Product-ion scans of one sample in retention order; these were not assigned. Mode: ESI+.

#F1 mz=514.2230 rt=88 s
126.9866 19
238.0490 70
239.0316 14
281.0493 19
299.0553 36
300.0468 15
324.0847 100
325.0769 19
385.1001 31
386.1003 22
410.1308 44
411.1131 30
411.1305 18
498.1542 14

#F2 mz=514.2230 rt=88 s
95.0031 13
103.9681 13
138.9513 19
152.0144 44
153.0187 14
195.0090 35
213.0176 33
238.0501 100
239.0509 38
281.0457 30
299.0570 13
324.0917 59
325.0761 29
410.1364 21

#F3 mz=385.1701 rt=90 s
62.9713 23
64.9864 38
68.9956 23
83.9593 28
96.0410 34
108.9680 24
152.9929 79
154.9859 22
168.9933 21
195.0124 100
197.9977 21
213.0258 93
214.0261 21
281.0518 65

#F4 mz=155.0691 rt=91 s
54.9792 7
67.0145 7
68.9910 100
69.9930 6
79.0104 4
81.0274 8
110.9944 10
112.9744 7
122.0294 6
129.0148 4
138.9995 7
141.0181 7
142.0262 19
155.0693 6

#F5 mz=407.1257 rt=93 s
68.9942 25
113.0102 21
130.9544 17
131.0220 24
148.9661 44
217.0284 29
235.0014 31
251.0753 12
321.0396 100
322.0431 22
361.0365 14
390.1964 20
392.1658 31
400.2485 27

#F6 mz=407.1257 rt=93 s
68.9950 18
148.9710 36
153.0019 20
235.0026 100
259.0622 15
289.0926 18
291.0144 24
295.0581 16
309.0853 14
321.0435 49
322.0464 17
323.0364 34
351.1247 33
393.0749 17

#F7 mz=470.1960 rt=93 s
117.0424 100
212.0329 75
213.0119 36
226.8936 26
236.1138 24
271.0551 27
290.0324 47
372.1332 25
385.1098 29
386.0976 18
399.1908 73
401.1778 38
452.2012 34
467.9686 52

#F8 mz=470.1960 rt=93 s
59.0082 63
227.0031 17
247.1087 25
299.0736 16
313.0844 16
316.0770 22
366.0979 30
377.1203 16
378.1084 16
385.0930 100
396.2235 26
424.1333 19
436.1950 28
454.2039 17

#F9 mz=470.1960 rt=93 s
59.0093 39
60.0151 39
68.9893 90
178.0706 41
179.0134 30
194.0202 68
213.0158 76
220.0087 41
277.0307 100
278.0274 53
281.0526 40
299.0567 94
378.1018 43
385.0927 33

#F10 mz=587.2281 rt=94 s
195.0063 100
213.0214 48
225.0160 55
281.0444 83
282.0475 27
299.0560 57
311.0556 98
367.0821 23
385.0901 35
397.0935 54
398.0969 21
399.0971 19
471.1337 18
483.1399 30

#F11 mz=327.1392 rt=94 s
71.0178 7
92.9812 15
97.0199 10
126.9829 12
141.0341 7
170.0684 13
170.9922 7
176.9939 10
179.0472 9
213.0184 100
214.0158 17
223.0383 23
309.1062 8
312.0781 9

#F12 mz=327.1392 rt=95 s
79.0083 100
81.0221 58
91.0082 87
103.0116 56
105.0255 71
122.9903 68
129.0223 38
136.0315 67
137.0418 45
161.9632 33
181.0126 50
242.0465 35
286.0461 59
312.0609 56

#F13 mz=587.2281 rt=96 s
148.9713 24
163.0599 35
195.0052 61
213.0150 32
225.0197 100
251.0310 96
281.0443 43
299.0562 36
311.0555 73
323.0613 26
385.1007 45
397.0935 81
398.0936 48
483.1306 28

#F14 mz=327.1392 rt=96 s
51.9490 15
109.0494 25
167.0498 9
176.9987 14
181.0342 8
213.0189 100
213.0509 10
229.0442 18
239.0354 11
243.0432 12
281.9788 14
294.1618 9
309.0121 7
309.0944 7

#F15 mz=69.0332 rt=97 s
68.9905 100
69.0240 5
69.0420 1

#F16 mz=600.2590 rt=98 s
175.0452 80
238.0428 18
252.0632 47
299.0592 77
324.0789 100
385.0996 43
410.1120 25
410.1501 40
496.1709 64
583.2042 53
594.9116 10
597.0482 25
597.1182 10

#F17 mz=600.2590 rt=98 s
140.0161 15
149.0746 29
184.0810 24
238.0423 18
242.2227 32
299.0512 38
324.0857 92
325.0842 25
384.1299 31
409.1996 24
410.1266 100
496.1670 30
497.1467 54
497.1912 21

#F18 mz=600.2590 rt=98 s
57.0296 22
152.0156 49
195.0093 41
238.0487 64
239.0325 37
239.0529 36
281.0490 100
299.0604 46
307.0690 19
324.0872 72
325.0692 28
410.1384 30
411.1399 21
600.2629 19

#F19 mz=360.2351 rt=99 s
68.9889 42
87.0003 65
98.9926 31
123.0272 37
144.0120 75
145.0116 39
155.0139 27
236.9827 40
277.0767 25
294.1537 27
305.0815 34
332.0973 37
342.1754 100
343.1356 35

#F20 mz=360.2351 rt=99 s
59.0092 47
68.9885 81
83.9958 100
86.9979 69
94.0167 36
96.9978 47
97.9875 41
107.0372 32
109.9723 42
127.0602 38
139.0775 39
163.0609 40
199.9744 31
276.1308 37

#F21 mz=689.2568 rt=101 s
169.0353 37
242.2407 62
254.0488 34
331.0330 31
338.1559 100
385.0914 27
399.0960 39
475.2174 53
513.1632 92
529.1810 37
631.2138 14
671.2391 14
672.2609 20
673.3462 20

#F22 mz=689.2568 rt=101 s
154.0343 15
159.9879 11
242.2280 60
277.0641 13
282.0710 23
327.0440 29
385.0958 26
399.1219 11
413.1035 24
542.2993 28
631.2125 14
632.2143 26
674.3715 19
689.2603 100

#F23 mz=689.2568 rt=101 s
71.0412 25
241.0174 23
242.2295 100
267.0653 28
271.0639 15
281.0447 31
327.0547 20
367.0807 16
376.1417 18
381.1054 24
385.0876 21
387.1748 20
413.0902 56
413.1286 17

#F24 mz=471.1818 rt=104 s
86.9972 54
146.0036 54
147.0588 41
170.9977 46
194.0661 66
213.0211 100
223.0380 76
236.0934 57
263.0279 44
281.0536 64
291.0111 79
299.0584 49
310.0476 86
409.0906 72

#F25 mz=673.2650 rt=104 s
87.0334 39
195.0017 30
246.1519 42
281.0392 100
321.1176 29
337.0625 28
367.0890 50
385.1033 42
386.0963 87
397.0971 53
423.0994 37
483.1437 28
570.1915 39
571.1832 66

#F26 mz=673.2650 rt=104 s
195.0158 48
225.0217 21
281.0513 38
282.0527 30
299.0457 21
311.0535 53
367.1012 44
385.0941 28
397.0933 100
453.1198 22
471.1296 36
473.1261 27
483.1411 76
484.1344 19

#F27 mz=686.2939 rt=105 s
289.9483 36
328.0887 32
385.0986 54
404.2176 63
410.1204 85
411.1229 35
435.1224 69
471.1255 100
472.1476 31
480.0608 47
497.1711 29
571.2015 38
587.2370 39
683.6691 33

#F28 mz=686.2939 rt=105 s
132.0539 78
140.0166 79
215.0315 100
275.0641 68
324.0869 99
349.0580 63
393.1994 64
410.1340 56
471.1426 66
489.1888 76
490.0923 50
552.2100 60
557.1791 64
575.2175 61

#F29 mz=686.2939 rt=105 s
152.0155 33
195.0031 88
238.0480 79
240.0345 44
281.0444 68
299.0678 50
324.0856 95
327.0578 38
385.0943 88
410.1312 56
411.1307 46
471.1369 57
496.1688 100
557.1904 37

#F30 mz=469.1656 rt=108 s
130.0079 44
195.0075 78
211.0010 33
236.0331 69
237.0792 100
281.0410 82
281.0782 38
282.0414 51
297.0388 95
299.0460 32
367.0830 94
369.0586 39
383.0860 74
385.1025 67

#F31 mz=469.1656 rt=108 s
81.0267 48
95.0357 50
98.0050 46
111.0657 36
130.9924 44
140.0134 44
144.0578 28
195.0105 100
203.0665 46
213.0221 29
245.0267 28
299.0627 30
339.1440 29
368.0894 34

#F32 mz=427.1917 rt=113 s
68.9895 46
109.0132 57
122.9899 45
158.9146 49
192.0573 41
195.0053 57
195.0394 67
213.0160 74
239.1702 43
241.0562 53
255.0762 70
299.0527 65
313.0708 56
323.0940 100

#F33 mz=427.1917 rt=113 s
55.0120 31
84.9994 27
94.9983 26
95.0403 100
107.0380 38
109.0135 66
111.0313 58
133.0146 34
143.9886 27
147.0708 42
201.0313 28
217.0408 43
303.1157 32
324.0930 40

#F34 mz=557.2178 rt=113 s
73.0193 28
118.0124 19
123.0281 27
167.0233 19
195.0088 77
213.0152 33
281.0498 100
282.0492 26
299.0587 54
300.0695 29
317.0339 28
347.1556 26
367.0808 47
385.0861 36

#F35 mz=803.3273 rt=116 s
389.0707 69
497.2134 65
557.1774 79
630.0464 100
787.1471 61

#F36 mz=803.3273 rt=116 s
155.0117 8
162.0624 4
441.1176 5
453.1410 6
527.1534 6
665.4428 2
787.5741 4
798.1978 3
803.3190 100

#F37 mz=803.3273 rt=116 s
93.0206 52
163.0567 55
184.0475 75
281.0392 80
301.0580 56
367.0845 35
441.1129 41
454.1403 38
471.1288 68
472.1314 30
475.1781 34
527.1656 100
557.1733 55
643.2196 37

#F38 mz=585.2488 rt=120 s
195.0495 1
270.0175 1
275.1268 1
309.1219 1
311.1159 1
385.1423 1
395.1476 1
481.1821 2
482.1935 1
585.2429 100

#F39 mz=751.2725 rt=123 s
68.9906 82
149.9716 42
155.0207 57
303.0248 29
319.2060 29
321.0376 28
389.0598 100
391.0803 25
401.1192 24
407.0837 55
475.1023 26
493.1203 79
561.1698 43
562.1551 26

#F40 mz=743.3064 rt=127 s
385.1117 47
453.1397 100
625.2157 25
639.2322 50
640.2210 42
726.3521 24
738.8074 45

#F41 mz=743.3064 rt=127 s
56.9941 100
100.0396 8
295.0702 11
305.1041 8
343.7683 10
467.1485 24
471.1239 20
485.1552 55
551.4777 23
553.1740 18
608.2294 9
657.2559 9
661.9871 8
727.2301 6

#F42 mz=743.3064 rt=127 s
195.0027 67
213.0170 100
281.0448 88
295.0528 27
367.0803 54
382.0982 22
385.0867 33
453.1223 32
454.1307 27
471.1400 32
553.1720 56
625.2145 22
626.2123 38
743.3115 59

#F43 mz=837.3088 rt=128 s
118.0395 1
132.0553 2
216.9853 3
351.1531 1
476.1359 1
484.1837 2
493.1179 4
493.1428 2
494.1107 1
513.0760 3
561.1359 3
579.1511 4
780.3022 1
837.3016 100

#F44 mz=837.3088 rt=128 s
299.2020 4
398.1755 5
421.1864 5
440.2290 6
475.1075 9
493.1191 14
494.1229 4
561.1606 3
579.1580 17
640.3491 4
648.2037 7
678.2952 3
722.4249 4
837.3049 100

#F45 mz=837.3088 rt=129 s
216.9869 33
303.0269 89
321.0402 50
389.0677 100
390.0803 22
407.0857 44
453.1292 28
475.1063 55
493.1198 24
494.1207 20
561.1575 32
562.1653 23
563.1484 23
579.1644 44

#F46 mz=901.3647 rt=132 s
187.0310 1
281.0483 1
299.0646 1
367.0930 1
386.3616 1
453.1230 1
471.1356 1
539.1830 1
625.2244 1
711.2580 1
901.3685 100

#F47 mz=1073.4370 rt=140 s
115.9928 88
540.1792 72
711.2691 100
987.4067 67
1068.0212 66

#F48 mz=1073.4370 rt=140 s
347.1036 46
385.0856 100
539.1553 35
625.1998 64
711.2403 40
729.2839 38
815.2986 35
969.3883 36
1015.4763 26

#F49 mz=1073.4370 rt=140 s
195.0061 61
281.0472 100
367.0854 77
453.1277 53
539.1654 69
625.1994 77
643.2129 52
643.2369 60
644.2114 47
711.2448 53
730.2740 48
797.2966 58
969.3848 42
987.4037 41

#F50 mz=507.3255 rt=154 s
53.0116 34
138.1509 46
161.1048 47
206.2100 42
237.1176 34
239.0980 39
281.1411 57
287.1776 36
291.2258 48
352.1917 61
367.3360 100
381.1936 47
402.9908 31
490.2440 32

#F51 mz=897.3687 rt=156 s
246.7365 1
367.1373 3
553.2355 3
725.2913 1
729.4993 2
818.3132 1
825.3640 1
874.2434 2
897.3723 100

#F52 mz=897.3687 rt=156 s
155.0633 2
270.7012 3
281.0987 2
381.1600 2
453.1635 1
460.2871 1
553.2127 1
563.3389 2
613.3955 1
625.2676 2
725.2914 2
811.3483 1
894.1729 1
897.3696 100

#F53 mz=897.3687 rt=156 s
69.0319 11
155.0770 4
195.0593 4
281.0941 8
367.1224 7
453.1727 6
468.1850 5
553.2172 6
639.2532 11
711.2729 4
725.2781 9
811.3446 8
814.3226 6
897.3760 100

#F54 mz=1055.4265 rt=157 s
1055.4354 100

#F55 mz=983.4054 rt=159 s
539.2300 10
975.3748 8
981.5936 3
983.4057 100

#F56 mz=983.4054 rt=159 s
87.0456 12
257.9087 1
345.1491 16
539.1140 7
569.2617 6
725.3113 9
726.2840 8
882.6595 2
924.9004 4
938.3363 1
940.1937 4
957.1548 3
978.5295 2
983.4016 100

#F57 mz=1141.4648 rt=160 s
281.0991 3
883.3369 1
884.3749 1
969.8644 1
1133.9781 1
1141.4706 100

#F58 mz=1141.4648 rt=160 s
205.7696 1
281.0980 1
367.1299 1
539.2060 1
625.2303 1
712.5269 1
775.3522 1
878.2262 1
883.3630 1
998.4792 1
1134.0131 1
1134.9718 1
1135.3557 1
1141.4690 100

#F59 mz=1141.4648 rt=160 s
195.0622 4
281.1009 4
299.2427 2
367.1336 4
453.1721 1
454.1961 1
539.2019 3
626.3542 1
883.3541 3
884.3741 1
969.4183 1
1026.6238 1
1136.2266 1
1141.4717 100

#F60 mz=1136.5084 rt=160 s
69.0338 4
155.0670 10
241.1100 5
327.1521 4
517.2303 2
703.9869 1
1136.5035 100

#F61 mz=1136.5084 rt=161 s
69.0337 31
155.0753 31
156.0763 9
241.1025 48
242.1080 8
327.1373 11
345.1433 10
431.1881 23
499.2320 6
585.2706 6
603.2747 6
671.2928 20
862.3645 7
1136.5135 100

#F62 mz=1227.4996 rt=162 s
195.0531 1
281.1030 1
367.1432 1
539.1953 1
883.3459 1
971.5543 1
1039.4332 1
1159.7520 1
1227.5067 100

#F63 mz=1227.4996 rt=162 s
281.0960 2
367.1420 2
453.1627 2
454.1765 1
539.1985 1
539.2213 1
635.2580 1
711.2915 1
797.3253 2
798.3300 1
969.3825 1
1055.4404 1
1141.4806 1
1227.5109 100

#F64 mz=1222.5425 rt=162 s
69.0315 7
155.0696 6
241.1057 3
327.1427 2
413.1726 2
413.1958 2
431.1862 2
499.2181 2
517.2301 2
518.2186 1
757.3129 1
775.3255 1
1206.5551 1
1222.5486 100

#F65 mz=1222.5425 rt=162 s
69.0328 10
155.0697 24
241.1052 8
327.1439 11
345.1579 4
413.1814 2
431.1911 4
499.2036 2
501.2202 2
517.2198 4
586.2507 2
603.2792 2
1155.4670 2
1222.5487 100

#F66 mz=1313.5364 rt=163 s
195.0599 1
281.0939 1
367.1336 1
453.1732 1
625.2462 1
711.2883 1
969.3944 1
1313.5443 100

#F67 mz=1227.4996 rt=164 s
1227.5062 100

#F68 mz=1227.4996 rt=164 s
884.4471 3
1168.8979 3
1227.4989 100

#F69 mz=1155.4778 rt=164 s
166.0894 10
1148.4626 4
1155.4684 100

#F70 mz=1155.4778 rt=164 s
69.0336 6
347.1683 18
1120.3264 15
1150.2679 12
1155.4728 100

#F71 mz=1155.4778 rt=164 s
180.0962 41
195.0580 12
241.1011 22
363.1392 30
641.1285 23
711.2742 43
729.3228 11
813.4456 11
1070.4792 19
1137.3782 8
1155.4810 100

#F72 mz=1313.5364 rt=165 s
1104.1034 4
1307.6882 5
1313.5413 100

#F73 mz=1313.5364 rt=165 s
163.0597 4
281.0916 2
1313.5461 100

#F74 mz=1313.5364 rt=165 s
282.0896 7
453.1664 17
716.5847 3
883.3691 8
1015.6517 3
1031.3866 24
1253.3446 2
1313.5431 100

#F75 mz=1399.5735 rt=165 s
368.1354 1
453.1805 1
752.4003 1
1399.5847 100

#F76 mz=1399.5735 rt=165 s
195.0651 1
281.1013 1
282.1022 1
367.1328 1
453.1692 2
539.2035 1
625.2444 1
711.3029 1
797.3278 1
883.3546 1
969.3828 1
1399.5842 100

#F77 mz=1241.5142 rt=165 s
524.2709 9
835.4774 4
1241.5189 100

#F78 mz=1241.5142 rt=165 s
506.7080 6
553.2260 6
711.2636 4
929.1350 3
1241.5198 100

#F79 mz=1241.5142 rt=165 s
312.2945 20
599.3497 4
630.9063 3
639.2629 4
641.3517 9
726.2718 12
727.3251 3
811.3469 11
897.3663 5
921.5852 10
1076.0088 7
1222.3138 2
1241.5176 100

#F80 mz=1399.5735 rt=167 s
367.1298 2
1055.4082 2
1331.5372 4
1399.5773 100

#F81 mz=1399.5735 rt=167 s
625.2473 10
883.3585 7
1355.1101 1
1385.6921 6
1390.9485 4
1399.5808 100

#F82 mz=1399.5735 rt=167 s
281.0974 8
367.1314 9
625.2598 7
759.4121 11
856.7443 4
883.3549 3
1196.7163 5
1256.6420 7
1261.3164 4
1286.6311 12
1313.5211 11
1390.6521 7
1392.1179 5
1399.5745 100

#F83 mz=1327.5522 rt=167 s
826.1982 2
1319.6567 4
1327.5610 100

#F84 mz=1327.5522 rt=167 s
282.1068 6
322.1193 8
639.2715 5
1032.5494 6
1327.5564 100

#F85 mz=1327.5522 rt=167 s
155.0759 16
281.0916 6
341.1324 10
367.1301 9
368.1357 8
467.1913 5
553.2397 3
781.5754 3
897.3719 3
983.4161 4
1254.9543 5
1322.5219 3
1322.7949 3
1327.5533 100

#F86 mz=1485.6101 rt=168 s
776.5085 3
882.4258 5
1476.4385 1
1485.6191 100

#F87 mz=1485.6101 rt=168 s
799.6880 3
883.3578 3
1342.5527 5
1450.1925 7
1471.1752 6
1477.5182 7
1485.5973 100

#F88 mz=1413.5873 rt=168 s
539.2341 11
1393.8770 12
1413.5665 100
1413.5984 85

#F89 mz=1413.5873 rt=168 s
155.0725 16
1406.8673 3
1413.5912 100

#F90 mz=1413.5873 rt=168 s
281.0902 15
401.9396 5
453.1541 11
454.1593 5
684.4547 7
792.3708 4
898.4051 5
899.6389 5
983.3720 6
1213.7623 11
1241.5387 6
1290.3885 10
1406.1151 3
1413.5936 100

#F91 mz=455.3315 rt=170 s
455.3343 100

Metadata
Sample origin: Antarctic bacteria
Instrument: Agilent QTOF
Data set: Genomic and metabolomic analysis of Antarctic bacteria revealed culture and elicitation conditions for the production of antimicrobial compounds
